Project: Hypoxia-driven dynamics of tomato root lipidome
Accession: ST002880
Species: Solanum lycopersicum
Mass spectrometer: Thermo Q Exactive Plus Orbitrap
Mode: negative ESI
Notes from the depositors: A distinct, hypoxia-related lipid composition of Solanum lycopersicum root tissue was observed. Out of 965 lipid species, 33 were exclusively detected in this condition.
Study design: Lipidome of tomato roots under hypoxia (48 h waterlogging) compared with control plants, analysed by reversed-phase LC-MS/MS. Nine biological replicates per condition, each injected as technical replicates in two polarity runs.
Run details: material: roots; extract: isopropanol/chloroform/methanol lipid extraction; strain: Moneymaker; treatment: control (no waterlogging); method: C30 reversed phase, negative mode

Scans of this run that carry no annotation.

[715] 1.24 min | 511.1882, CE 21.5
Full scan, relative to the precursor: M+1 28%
68.9942  11, 112.9842  100, 163.0325  10

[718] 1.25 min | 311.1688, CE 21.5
139.1120  1, 163.0327  1, 171.1017  5, 201.1121  1, 211.1332  1, 213.1495  1, 223.2062  1, 267.1966  2, 269.2131  1, 275.2018  1, 293.1779  1, 293.2121  7, 311.1690  100

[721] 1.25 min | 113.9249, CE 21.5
68.9942  16, 69.9976  13, 71.0105  1, 71.0145  2, 97.9298  12, 113.9249  100

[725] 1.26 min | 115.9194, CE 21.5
99.9243  11, 115.9194  100

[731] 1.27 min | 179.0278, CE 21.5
69.0853  49, 179.0279  100

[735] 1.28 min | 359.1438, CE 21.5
91.0206  3, 99.0801  9, 113.0959  13, 115.0750  5, 129.0908  5, 141.0909  14, 157.0860  7, 162.0244  4, 163.0325  100, 179.1069  12, 229.0435  2, 271.1547  3, 283.1274  10, 315.1539  9, 327.1174  25, 359.1435  35

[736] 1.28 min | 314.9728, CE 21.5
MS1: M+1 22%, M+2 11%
70.9786  2, 91.0206  3, 93.0173  1, 144.9026  1, 158.9748  1, 162.0248  2, 163.0324  17, 165.9781  1, 180.9659  1, 188.8926  2, 269.1756  1, 271.1290  1, 273.1069  2, 283.0005  1, 287.1225  1, 314.9728  100

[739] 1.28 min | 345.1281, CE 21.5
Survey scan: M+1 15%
131.0699  3, 144.9028  3, 146.9000  4, 163.0325  100, 185.0812  3, 190.8902  2, 299.1487  4, 301.1376  9

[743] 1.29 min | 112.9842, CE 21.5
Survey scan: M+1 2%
68.9943  100, 112.9843  9

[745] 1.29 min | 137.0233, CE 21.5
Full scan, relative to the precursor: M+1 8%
69.9091  6, 69.9135  5, 93.0331  100, 108.0203  3, 137.0233  92

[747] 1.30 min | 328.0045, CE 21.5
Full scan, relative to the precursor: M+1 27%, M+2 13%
162.0248  5, 163.0327  4, 164.0362  3, 165.9781  100, 328.0043  27

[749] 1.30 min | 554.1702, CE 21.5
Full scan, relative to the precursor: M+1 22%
100.9322  13, 115.9194  30, 158.9745  100

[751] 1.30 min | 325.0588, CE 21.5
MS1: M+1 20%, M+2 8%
154.9312  1, 161.0167  1, 162.0247  27, 163.0325  15, 198.9218  1, 235.1696  1, 305.2122  1, 306.2158  1, 307.1905  1, 307.2197  10, 325.0588  100

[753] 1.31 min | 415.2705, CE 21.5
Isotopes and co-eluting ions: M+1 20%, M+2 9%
108.8781  4, 109.9863  5, 112.9844  13, 162.0249  5, 163.0326  100, 165.0284  12, 251.1274  4, 265.1461  6, 295.2271  8, 322.1821  5, 326.9952  12, 355.1142  7

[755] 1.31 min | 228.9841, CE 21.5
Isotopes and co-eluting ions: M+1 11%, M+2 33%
75.0070  1, 92.9211  1, 98.9302  1, 112.9848  1, 115.0750  1, 145.0394  2, 146.0473  3, 157.1225  1, 165.0215  6, 171.1378  1, 182.9873  2, 183.1021  1, 184.8637  1, 199.8498  1, 201.0489  1, 211.1329  2, 228.9840  100

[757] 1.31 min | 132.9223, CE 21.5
100.9322  9, 115.9194  100, 116.9195  4, 132.9222  18

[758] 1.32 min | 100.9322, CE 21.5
99.9244  27, 100.9027  1, 100.9247  29, 100.9322  100, 100.9647  1

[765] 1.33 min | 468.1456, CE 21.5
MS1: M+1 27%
51.0655  2, 99.9244  100, 100.9323  23, 115.9194  40, 116.9270  5, 144.9223  60, 150.0014  3, 163.0327  15, 164.0352  6, 165.9782  6, 349.3795  2, 405.1376  11, 419.1183  3, 423.1481  98

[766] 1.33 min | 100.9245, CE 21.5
99.9243  33, 100.8996  1, 100.9246  35, 100.9321  100, 100.9676  1, 101.0592  1

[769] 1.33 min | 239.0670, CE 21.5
101.0593  5, 154.0625  15, 167.1433  3, 182.0574  3, 195.1383  100, 223.0279  3, 239.0672  22

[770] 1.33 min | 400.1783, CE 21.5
163.0326  100, 164.0362  59, 165.0282  49, 166.0321  22, 227.1283  2, 228.1315  3, 400.1747  9

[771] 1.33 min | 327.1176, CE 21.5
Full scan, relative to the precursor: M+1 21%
75.0073  2, 162.0248  24, 163.0326  100, 164.0204  7, 165.0283  3, 165.9781  57, 200.9188  2, 283.1284  3, 293.2125  4, 309.1872  7, 327.1163  13

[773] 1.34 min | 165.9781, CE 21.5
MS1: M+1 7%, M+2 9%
57.9744  1, 134.0058  1, 165.9781  100

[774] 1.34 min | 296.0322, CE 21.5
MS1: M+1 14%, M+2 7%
264.0596  1, 296.0322  100

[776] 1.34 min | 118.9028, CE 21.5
99.9243  28, 100.9246  100, 101.9226  38

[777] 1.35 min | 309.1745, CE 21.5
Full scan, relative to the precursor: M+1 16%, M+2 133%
69.9549  1, 99.0073  2, 101.0594  3, 137.0958  2, 155.1070  1, 163.0329  1, 171.1016  4, 209.1181  1, 209.1540  2, 219.1754  1, 291.1967  6, 309.1746  100

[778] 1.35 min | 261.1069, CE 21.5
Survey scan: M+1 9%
112.9841  2, 146.9216  3, 147.0552  12, 149.9358  2, 162.0246  10, 163.0325  62, 187.0967  2, 199.1226  3, 202.8570  7, 219.0589  5, 233.1115  25, 261.1072  100

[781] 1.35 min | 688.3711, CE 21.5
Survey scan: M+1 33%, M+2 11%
115.9191  2, 158.9743  3, 163.0323  4, 221.1540  11, 236.1050  21, 291.2018  2, 292.2036  2, 293.1759  71, 294.1708  3, 296.0318  4, 297.0350  2, 334.1662  100, 358.1653  2, 394.1871  29, 526.9377  2

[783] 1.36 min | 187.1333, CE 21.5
59.0123  4, 98.9377  1, 99.9247  1, 113.9247  4, 115.9193  2, 116.9274  2, 125.0960  25, 126.0989  2, 129.0548  1, 141.1275  18, 141.1376  2, 142.8966  2, 143.0491  1, 143.1064  2, 143.8979  3, 158.8921  5, 159.8930  5, 169.1225  1, 187.1332  100

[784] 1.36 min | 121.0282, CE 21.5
70.9313  6, 121.0282  100

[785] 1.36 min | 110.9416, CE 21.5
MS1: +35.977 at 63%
83.0124  100

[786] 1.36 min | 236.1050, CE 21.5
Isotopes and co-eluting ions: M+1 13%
70.0507  3, 103.9188  1, 176.0241  1, 178.0401  2, 179.0278  1, 192.1151  2, 218.0942  1, 236.1052  100

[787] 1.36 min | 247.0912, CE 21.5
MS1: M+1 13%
147.0553  11, 152.0250  1, 162.0243  14, 163.0326  71, 185.1080  3, 219.0613  3, 219.0956  34, 247.0911  100

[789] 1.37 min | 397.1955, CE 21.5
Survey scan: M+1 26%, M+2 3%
163.0325  100, 397.1950  2

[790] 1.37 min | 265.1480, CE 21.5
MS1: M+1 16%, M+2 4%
96.9583  1, 265.1478  100

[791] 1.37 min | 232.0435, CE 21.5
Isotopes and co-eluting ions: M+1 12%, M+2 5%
168.0804  1, 232.0435  100

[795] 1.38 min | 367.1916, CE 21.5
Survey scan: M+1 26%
87.0073  1, 163.0323  2, 165.9778  1, 166.9812  1, 177.0905  4, 303.1970  2, 321.2080  1, 349.2378  1, 367.1911  100

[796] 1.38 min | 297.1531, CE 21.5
235.1697  3, 297.1526  100

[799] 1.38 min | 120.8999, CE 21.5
53.0042  77, 94.0285  100, 120.9004  91

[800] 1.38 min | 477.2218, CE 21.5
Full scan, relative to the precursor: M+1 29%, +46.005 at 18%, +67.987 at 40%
163.0325  100, 477.2198  11
